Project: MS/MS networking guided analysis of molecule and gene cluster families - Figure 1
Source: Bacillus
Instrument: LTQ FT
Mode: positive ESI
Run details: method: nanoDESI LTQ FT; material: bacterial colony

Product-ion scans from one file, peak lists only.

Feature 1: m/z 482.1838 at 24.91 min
(319.2938, 40) (320.3688, 20) (421.3497, 20) (437.3726, 19) (438.3813, 33) (463.2759, 89) (464.3228, 100) (465.3004, 36) (472.5720, 65) (473.4258, 28)

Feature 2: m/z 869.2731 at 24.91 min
(527.2147, 66) (528.2001, 100) (699.4049, 11) (750.3124, 11) (754.6096, 11) (810.2992, 16) (851.6704, 14) (852.3448, 28) (853.3032, 36) (854.2850, 15)

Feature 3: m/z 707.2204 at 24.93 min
(365.1786, 100) (366.1699, 93) (367.2400, 5) (457.0018, 4) (527.3197, 5) (528.2849, 9) (537.3395, 4) (588.1409, 7) (690.2423, 19) (691.4365, 19)

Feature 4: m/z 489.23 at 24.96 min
(371.2947, 15) (429.9322, 18) (444.2425, 14) (452.3795, 18) (457.9685, 14) (470.2608, 100) (471.2204, 74) (472.2936, 27) (479.1385, 52) (479.9535, 33)

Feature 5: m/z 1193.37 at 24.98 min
(689.2676, 93) (1012.3928, 20) (1029.1747, 17) (1030.2715, 40) (1031.4475, 33) (1131.7262, 28) (1132.3433, 100) (1133.4570, 33) (1175.4479, 17) (1176.6621, 20)

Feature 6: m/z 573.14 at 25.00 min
(230.0702, 33) (452.1129, 29) (453.3241, 22) (461.1658, 22) (512.1383, 34) (514.5205, 24) (528.2466, 34) (554.2387, 100) (555.2560, 72) (563.2184, 25)

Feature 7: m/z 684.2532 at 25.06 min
(424.1615, 37) (434.2589, 70) (515.2401, 61) (555.4313, 28) (571.4159, 26) (667.2650, 82) (668.3821, 100) (669.3892, 59) (676.1330, 34) (677.2029, 28)

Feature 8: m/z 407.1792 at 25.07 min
(215.2157, 7) (232.1937, 10) (250.2159, 16) (347.1808, 11) (348.2217, 9) (371.1809, 7) (372.2025, 20) (388.1984, 16) (389.1834, 20) (390.2242, 100)

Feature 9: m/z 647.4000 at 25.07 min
(499.2579, 37) (527.2309, 56) (586.3674, 31) (587.1640, 39) (602.1202, 47) (603.1654, 31) (617.0844, 32) (628.1967, 79) (629.2228, 100) (630.1956, 70)

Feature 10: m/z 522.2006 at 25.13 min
(181.2029, 46) (272.0535, 59) (353.2661, 92) (434.2970, 100) (443.1502, 73) (466.5700, 53) (505.2783, 93) (506.2211, 42) (514.6267, 80) (515.4791, 47)

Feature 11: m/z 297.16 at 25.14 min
(207.2238, 17) (208.1899, 26) (226.1210, 25) (237.1348, 13) (251.1803, 13) (252.1871, 43) (261.1532, 13) (278.1394, 54) (279.1297, 100) (280.1446, 53)

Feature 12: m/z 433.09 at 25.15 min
(207.1432, 46) (326.9516, 9) (344.2562, 9) (354.2562, 9) (365.2038, 100) (387.1884, 67) (414.2075, 31) (415.1834, 39) (423.0091, 12) (423.7689, 10)

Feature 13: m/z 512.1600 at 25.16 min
(331.3171, 44) (349.2707, 61) (382.2187, 33) (392.1115, 63) (451.2357, 39) (452.1067, 42) (467.0938, 38) (493.2686, 100) (494.2478, 65) (502.9570, 41)

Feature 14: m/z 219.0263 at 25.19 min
(129.1391, 21) (148.0964, 65) (155.1701, 5) (159.0886, 6) (174.1051, 5) (175.1800, 24) (200.2292, 100) (201.2229, 93) (202.0588, 5)

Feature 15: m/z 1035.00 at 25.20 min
(527.0947, 23) (528.4448, 29) (529.5089, 21) (689.1575, 17) (710.5326, 19) (919.7445, 16) (974.5538, 16) (1015.5819, 39) (1016.4940, 100) (1017.4093, 46)

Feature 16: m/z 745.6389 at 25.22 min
(527.3671, 47) (583.4290, 17) (613.2784, 18) (629.3386, 27) (630.3126, 27) (700.3646, 28) (714.4449, 17) (726.3092, 95) (727.3569, 100) (728.2910, 34)

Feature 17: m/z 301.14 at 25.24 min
(132.1169, 96) (211.1261, 13) (212.1535, 13) (245.2189, 15) (255.2386, 18) (272.0895, 14) (273.2410, 20) (282.3331, 42) (283.1796, 100) (284.3026, 36)

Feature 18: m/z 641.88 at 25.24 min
(374.3325, 17) (511.3092, 19) (521.3097, 24) (527.2277, 18) (597.2784, 19) (611.2906, 18) (622.4485, 44) (623.3066, 100) (624.2780, 99) (625.2761, 54)

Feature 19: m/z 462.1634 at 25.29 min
(330.2278, 7) (348.2722, 7) (372.2258, 24) (418.2166, 8) (425.4315, 6) (426.4012, 8) (443.2139, 39) (444.4117, 49) (445.3326, 100) (451.9578, 7)

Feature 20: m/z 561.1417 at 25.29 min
(398.1925, 29) (440.2012, 35) (441.1090, 28) (501.2516, 24) (516.1989, 32) (524.6215, 27) (542.2767, 100) (543.3486, 69) (544.2262, 33) (551.2597, 34)

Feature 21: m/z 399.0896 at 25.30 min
(250.1596, 100) (265.1038, 10) (298.1398, 47) (309.2870, 7) (336.2852, 13) (380.2659, 37) (381.2238, 30) (382.1510, 14) (389.1945, 6) (389.9551, 8)

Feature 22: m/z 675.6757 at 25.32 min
(425.3694, 44) (426.2306, 56) (434.3869, 42) (506.2389, 43) (507.2615, 64) (588.4440, 42) (596.2261, 69) (658.2887, 100) (659.2191, 80) (660.2109, 45)

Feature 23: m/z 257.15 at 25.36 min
(129.1354, 9) (196.2207, 20) (197.1696, 80) (211.1082, 14) (213.1225, 9) (214.2142, 18) (238.1411, 38) (239.1587, 100) (240.2199, 25) (247.7612, 37)

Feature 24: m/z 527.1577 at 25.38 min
(347.1430, 54) (348.1768, 87) (349.1587, 25) (365.1584, 56) (366.1942, 100) (367.2658, 23) (468.2241, 79) (469.2069, 22) (510.2170, 40) (511.2213, 16)

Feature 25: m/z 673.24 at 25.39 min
(347.1996, 19) (348.2855, 17) (509.1909, 23) (510.2166, 82) (511.2452, 29) (552.2037, 17) (654.2603, 100) (655.3506, 68) (656.3795, 22) (663.9299, 18)

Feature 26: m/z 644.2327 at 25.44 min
(514.4255, 26) (527.2601, 26) (528.2128, 32) (529.2355, 33) (530.3269, 25) (599.4419, 39) (608.5365, 29) (625.2185, 95) (626.2772, 100) (627.3317, 99)

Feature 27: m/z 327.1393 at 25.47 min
(156.1433, 9) (195.0906, 20) (211.2131, 9) (213.1981, 9) (237.0822, 8) (290.1595, 13) (308.1964, 100) (309.2012, 44) (310.2088, 11) (317.2059, 23)

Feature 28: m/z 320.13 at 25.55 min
(204.1056, 80) (205.2489, 7) (229.1333, 14) (260.2706, 11) (261.2579, 25) (274.2166, 8) (283.2372, 9) (301.2044, 100) (302.2129, 48) (303.2047, 27)

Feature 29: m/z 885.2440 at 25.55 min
(543.2297, 24) (544.2345, 44) (645.4027, 74) (767.3612, 26) (772.3158, 22) (843.2950, 20) (867.4822, 41) (868.4338, 100) (869.3922, 85) (870.3700, 31)

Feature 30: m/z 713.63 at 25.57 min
(527.3679, 59) (535.3220, 37) (592.2023, 45) (597.3129, 29) (654.1353, 34) (669.2958, 29) (694.2856, 100) (695.2637, 79) (696.2704, 44) (703.3744, 30)

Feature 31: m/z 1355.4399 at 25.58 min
(867.2479, 15) (1029.3218, 23) (1173.3274, 20) (1174.4370, 16) (1191.2815, 74) (1192.3231, 55) (1193.4150, 23) (1293.3546, 100) (1294.3383, 76) (1295.4127, 38)

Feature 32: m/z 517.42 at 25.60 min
(345.3926, 98) (426.1546, 100) (426.8600, 95) (435.4443, 99) (443.0509, 31) (498.3089, 45) (499.2923, 88) (500.1990, 34) (507.1357, 37) (507.9793, 65)

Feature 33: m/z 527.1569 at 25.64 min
(305.2127, 5) (347.1847, 86) (348.2137, 10) (365.1695, 100) (366.2920, 13) (407.2655, 4) (467.2050, 56) (468.2857, 10) (509.2228, 22) (510.3063, 7)

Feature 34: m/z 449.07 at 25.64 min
(223.0926, 64) (365.2496, 12) (381.1164, 55) (402.9865, 100) (430.2489, 32) (431.2733, 51) (432.2466, 8) (439.4897, 8) (440.2712, 7) (440.9924, 7)

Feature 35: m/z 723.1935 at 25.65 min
(382.2168, 43) (383.2298, 20) (527.2628, 25) (604.1385, 20) (605.1791, 23) (680.3360, 20) (681.2582, 22) (706.3208, 83) (707.3513, 100) (708.4208, 43)

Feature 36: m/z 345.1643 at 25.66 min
(213.1967, 16) (228.1927, 23) (245.1832, 17) (255.1839, 33) (264.2814, 84) (326.1745, 53) (327.2331, 100) (328.2586, 23) (335.9220, 38) (336.9693, 20)

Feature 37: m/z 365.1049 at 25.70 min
(185.2148, 6) (203.0946, 100) (204.0594, 4) (274.2638, 5) (275.2096, 5) (305.1411, 70) (306.1957, 8) (347.1942, 63) (348.2734, 8)

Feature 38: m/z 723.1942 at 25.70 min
(380.1679, 17) (381.1887, 100) (527.2170, 33) (542.6194, 15) (575.3482, 14) (603.1953, 17) (679.4351, 18) (704.3632, 54) (705.2812, 69) (706.3533, 50)

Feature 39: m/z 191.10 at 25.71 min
(122.9820, 10) (130.0937, 6) (147.0647, 6) (148.1895, 5) (154.9871, 6) (173.1686, 100) (174.0880, 28) (175.1419, 6) (181.1329, 6) (181.8659, 6)

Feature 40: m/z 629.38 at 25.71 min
(467.3158, 55) (509.2331, 55) (510.2119, 21) (513.1316, 36) (569.1838, 87) (570.2773, 26) (584.3317, 23) (610.2881, 100) (611.2873, 99) (612.2607, 47)

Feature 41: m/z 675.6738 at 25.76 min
(407.1295, 29) (527.1943, 31) (528.2527, 43) (545.3314, 24) (614.8369, 24) (630.3372, 29) (631.3261, 26) (656.3419, 85) (657.2935, 100) (658.4244, 57)

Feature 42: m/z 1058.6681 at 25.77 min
(463.3023, 40) (594.4890, 27) (707.4749, 83) (708.4883, 24) (742.5531, 24) (814.5496, 100) (815.5670, 36) (945.6194, 47) (986.7533, 25) (1040.6714, 20)

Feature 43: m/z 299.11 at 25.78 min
(136.1035, 34) (208.1447, 33) (209.1637, 21) (211.1442, 68) (225.1153, 32) (226.1857, 47) (254.1770, 17) (271.1055, 100) (280.1393, 32) (281.1399, 49)

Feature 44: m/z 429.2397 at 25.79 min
(328.2485, 28) (368.2398, 13) (384.2260, 15) (385.2464, 52) (398.4584, 11) (410.2397, 100) (411.2411, 73) (412.2988, 23) (419.2126, 24) (419.8629, 16)

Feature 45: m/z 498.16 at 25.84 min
(351.2230, 27) (369.3041, 25) (377.2241, 51) (382.2690, 26) (384.3667, 28) (437.1738, 46) (479.3139, 100) (480.3241, 82) (481.2517, 40) (488.7540, 26)

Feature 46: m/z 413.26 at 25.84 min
(212.1754, 21) (301.2070, 100) (322.3356, 25) (350.3499, 22) (352.2469, 28) (353.2479, 25) (394.2691, 97) (395.2978, 67) (396.2270, 25) (403.4694, 25)

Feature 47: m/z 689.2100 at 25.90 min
(347.2046, 33) (365.1410, 26) (509.2109, 100) (510.2581, 19) (527.2423, 87) (528.2509, 18) (569.2286, 8) (629.2228, 62) (630.3273, 14) (671.2041, 21)

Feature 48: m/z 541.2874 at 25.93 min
(362.1550, 42) (379.2449, 45) (409.1339, 35) (411.3477, 41) (412.2211, 54) (424.3972, 51) (444.3575, 55) (522.1989, 85) (523.3230, 100) (524.3197, 100)

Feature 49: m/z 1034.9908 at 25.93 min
(441.1339, 12) (554.4791, 11) (596.4448, 16) (667.3356, 10) (685.4929, 100) (905.5150, 16) (923.5781, 11) (1018.2010, 47) (1018.8341, 35) (1019.4843, 12)

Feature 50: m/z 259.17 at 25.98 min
(129.0836, 18) (140.1423, 100) (144.1677, 7) (213.1543, 10) (214.1948, 28) (222.1697, 17) (223.2648, 15) (240.1512, 36) (241.1864, 69) (242.1350, 13)

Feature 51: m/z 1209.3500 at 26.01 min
(705.3693, 22) (867.0001, 21) (1060.4166, 35) (1092.9315, 35) (1164.5133, 64) (1166.5076, 29) (1179.9399, 32) (1190.5166, 100) (1191.4567, 63) (1192.6411, 24)

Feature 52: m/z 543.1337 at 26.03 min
(411.2747, 19) (426.1711, 21) (427.1865, 21) (428.1178, 25) (431.3273, 27) (486.0264, 28) (487.1188, 27) (528.2871, 60) (529.2498, 65) (530.2528, 100)

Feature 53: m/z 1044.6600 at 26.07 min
(463.3381, 43) (594.3922, 30) (707.4917, 86) (708.4612, 36) (728.5530, 26) (800.4788, 100) (801.5857, 38) (931.5699, 50) (972.6670, 26) (1026.6431, 36)

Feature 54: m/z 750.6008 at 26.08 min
(580.3186, 23) (587.4565, 24) (619.3596, 23) (630.2111, 42) (631.3376, 30) (636.3917, 24) (707.4813, 25) (731.3580, 81) (732.3048, 90) (733.3704, 100)

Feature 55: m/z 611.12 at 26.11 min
(366.2333, 28) (448.3229, 18) (482.3867, 18) (495.3411, 29) (509.3786, 19) (566.2689, 19) (592.2269, 100) (593.3015, 67) (594.3158, 20) (601.0743, 18)

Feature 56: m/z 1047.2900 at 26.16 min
(707.5215, 45) (708.4742, 83) (709.4677, 46) (723.4127, 42) (801.5040, 100) (802.4972, 87) (803.5198, 44) (933.6965, 39) (1028.5725, 59) (1029.6178, 49)

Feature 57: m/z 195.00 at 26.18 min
(122.1180, 9) (148.0229, 8) (165.2123, 11) (174.1649, 24) (176.0986, 10) (177.1317, 100) (178.0779, 23) (180.1324, 7) (185.7998, 50) (186.9264, 8)

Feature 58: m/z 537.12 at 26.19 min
(417.2102, 27) (423.3102, 13) (477.0890, 35) (481.5482, 57) (492.2408, 12) (493.1497, 13) (518.2405, 41) (519.1746, 34) (520.2817, 31) (535.5687, 100)

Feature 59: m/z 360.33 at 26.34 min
(228.2289, 29) (269.2428, 24) (299.0386, 75) (300.1548, 31) (317.2505, 24) (325.1863, 40) (341.1930, 100) (342.2209, 91) (343.2254, 58) (350.3335, 24)

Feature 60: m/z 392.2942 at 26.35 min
(215.1346, 13) (216.2410, 24) (233.2786, 14) (274.3055, 24) (276.2233, 13) (331.1704, 13) (348.2625, 17) (373.2304, 100) (374.2055, 54) (375.1794, 14)
